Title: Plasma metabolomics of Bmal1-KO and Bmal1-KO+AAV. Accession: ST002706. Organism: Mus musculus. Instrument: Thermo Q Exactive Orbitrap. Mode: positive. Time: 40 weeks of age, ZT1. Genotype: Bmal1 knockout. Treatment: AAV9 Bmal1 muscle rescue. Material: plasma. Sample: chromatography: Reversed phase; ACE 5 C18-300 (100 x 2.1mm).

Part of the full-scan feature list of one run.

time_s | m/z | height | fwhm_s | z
4 | 138.995 | 4.0e6 | 1 | -
4 | 136.966 | 3.8e6 | 1 | -
4 | 286.891 | 3.6e6 | 1 | -
4 | 139.987 | 3.1e6 | 1 | -
4 | 131.929 | 3.0e6 | 1 | -
4 | 145.954 | 2.9e6 | 1 | -
4 | 406.249 | 2.7e6 | 1 | -
4 | 140.995 | 2.7e6 | 1 | -
4 | 131.533 | 2.5e6 | 1 | -
4 | 285.893 | 2.4e6 | 1 | -
4 | 101.509 | 2.3e6 | 1 | -
4 | 100.014 | 2.2e6 | 1 | -
4 | 105.520 | 2.2e6 | 1 | -
4 | 318.885 | 2.2e6 | 1 | -
4 | 419.754 | 2.1e6 | 1 | 2
4 | 465.714 | 2.0e6 | 1 | 2
4 | 152.994 | 1.9e6 | 1 | -
4 | 100.932 | 1.8e6 | 1 | -
4 | 200.995 | 1.8e6 | 1 | -
4 | 327.917 | 1.8e6 | 1 | -
4 | 418.747 | 1.8e6 | 1 | 2
4 | 478.328 | 1.7e6 | 1 | 1
4 | 338.340 | 1.7e6 | 1 | 1
4 | 369.350 | 1.7e6 | 1 | 1
4 | 153.993 | 1.7e6 | 1 | -
4 | 100.011 | 1.6e6 | 1 | -
4 | 114.964 | 1.5e6 | 1 | -
4 | 163.990 | 1.5e6 | 1 | -
4 | 335.165 | 1.4e6 | 1 | -
4 | 155.974 | 1.3e6 | 1 | -
4 | 157.973 | 1.3e6 | 1 | -
4 | 158.972 | 1.3e6 | 1 | -
4 | 117.959 | 1.3e6 | 1 | -
4 | 72.937 | 1.3e6 | 1 | -
4 | 78.999 | 1.2e6 | 1 | -
4 | 197.000 | 1.2e6 | 1 | -
4 | 213.982 | 1.2e6 | 1 | -
4 | 147.976 | 1.2e6 | 1 | -
4 | 161.969 | 1.2e6 | 1 | -
4 | 226.011 | 1.2e6 | 1 | -
